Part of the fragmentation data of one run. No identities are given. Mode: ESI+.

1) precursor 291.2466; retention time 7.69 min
100.075 130
119.967 130
142.065 145
142.124 167
144.108 163
147.126 160
149.098 152
160.133 999
161.138 152
171.173 178
206.076 141
213.170 52
220.974 108
243.007 156
247.135 189
263.022 197
267.150 141
273.231 212
288.934 163
289.140 130
289.164 119

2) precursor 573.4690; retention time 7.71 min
123.051 537
127.083 999
159.974 552
162.932 522
217.110 537
247.201 641
260.180 805
267.208 552
269.141 537
291.161 656
313.257 701
317.175 522
324.274 626
367.223 597
385.252 537
422.729 507
422.770 656
465.662 522
479.214 656
486.332 507
489.044 686
494.144 582
494.866 522
499.992 552
501.328 522
511.381 597
518.460 611
523.317 820
525.135 626
532.953 522
537.345 626
554.475 522
568.034 641
568.394 552
571.359 611
571.550 641

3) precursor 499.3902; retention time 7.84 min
114.989 221
155.947 233
195.102 331
216.146 227
216.987 306
247.207 270
291.113 270
291.178 227
326.252 245
327.266 233
343.317 270
345.918 276
355.259 276
363.214 245
363.309 294
369.254 282
378.203 288
381.283 404
381.328 282
382.289 227
419.364 251
420.294 362
433.327 306
439.319 313
440.272 251
440.360 288
451.344 239
456.827 233
458.978 313
461.279 355
473.194 270
479.340 233
481.346 245
496.361 558
497.356 999
497.725 349

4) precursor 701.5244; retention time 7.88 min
75.073 697
131.083 670
135.008 539
142.937 762
161.098 578
170.096 565
192.097 683
234.112 513
315.002 657
322.249 604
353.255 526
358.654 539
361.256 789
396.254 513
400.994 710
421.238 578
426.218 604
435.230 565
567.350 999
571.905 578
589.258 631
589.408 604
608.809 526
634.630 644
635.959 631
650.069 539
655.255 526
669.977 644
672.447 552
672.963 683
673.975 565
698.970 526
699.018 670
699.355 604
699.473 946
699.776 539

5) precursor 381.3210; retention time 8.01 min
105.069 894
170.990 718
201.031 631
245.814 999
250.271 648
271.081 789
286.049 543
291.280 666
300.833 613
315.230 806
318.119 701
319.270 543
323.214 858
329.260 613
338.339 683
353.970 771
361.143 596
368.154 648
373.969 578
378.795 648
379.221 771
379.272 613
379.299 543

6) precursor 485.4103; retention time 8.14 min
135.003 338
168.977 274
177.110 483
214.158 572
229.232 476
231.110 274
250.179 371
274.235 218
286.197 387
291.830 185
308.072 379
321.018 346
341.240 338
367.337 185
369.239 210
381.301 274
391.964 242
424.355 330
449.769 266
450.807 242
456.279 258
468.040 242
469.362 250
469.862 306
472.783 250
482.289 435
482.366 355
483.168 338
483.326 242
483.383 999
483.461 298

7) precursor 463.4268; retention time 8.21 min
87.861 224
105.039 180
125.090 216
133.087 256
151.092 184
171.097 188
177.111 256
191.142 132
195.121 156
225.264 556
239.146 999
255.222 148
258.251 136
260.954 152
269.291 172
271.261 176
273.248 212
276.064 232
309.220 160
313.307 260
322.275 140
330.913 192
333.184 132
357.337 152
375.356 176
397.111 168
397.323 164
398.334 220
403.286 136
419.390 188
423.258 172
423.798 176
429.294 176
461.156 132
461.329 160

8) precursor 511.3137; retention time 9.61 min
117.094 181
124.126 274
142.939 859
143.053 60
144.933 177
205.873 195
227.089 214
250.195 144
262.938 177
263.109 190
264.933 130
265.967 102
270.985 149
286.308 232
288.924 181
311.003 186
315.003 358
319.291 205
377.085 251
400.071 186
427.123 158
469.323 102
479.347 999
479.475 265
479.851 214
480.853 237
487.324 223
488.001 214
488.318 228
505.342 116
508.323 242
509.358 163

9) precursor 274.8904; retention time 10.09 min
122.925 999
150.013 351
150.847 342
150.987 342
191.910 370
208.017 361
215.141 240
216.922 389
227.041 324
250.214 55
273.098 379
273.192 333

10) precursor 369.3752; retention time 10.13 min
105.070 524
106.073 231
115.021 487
120.092 487
134.020 463
135.110 390
145.098 475
147.119 378
149.132 670
151.148 402
159.119 439
161.133 634
163.143 390
164.146 536
187.148 219
199.142 548
229.136 134
233.098 572
233.232 999
243.228 353
244.219 512
257.222 609
261.253 536
283.038 426
300.015 500
302.914 536
303.005 512
312.163 365
331.177 475
334.721 500
346.722 548
367.143 439
367.290 560

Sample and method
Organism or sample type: Homo sapiens
MS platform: maXis
Study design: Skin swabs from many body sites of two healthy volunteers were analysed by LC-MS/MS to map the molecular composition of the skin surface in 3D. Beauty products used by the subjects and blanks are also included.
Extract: ethanol-water (1:1)
Material: skin swab
Method: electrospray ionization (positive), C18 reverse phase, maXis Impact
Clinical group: healthy
Dataset: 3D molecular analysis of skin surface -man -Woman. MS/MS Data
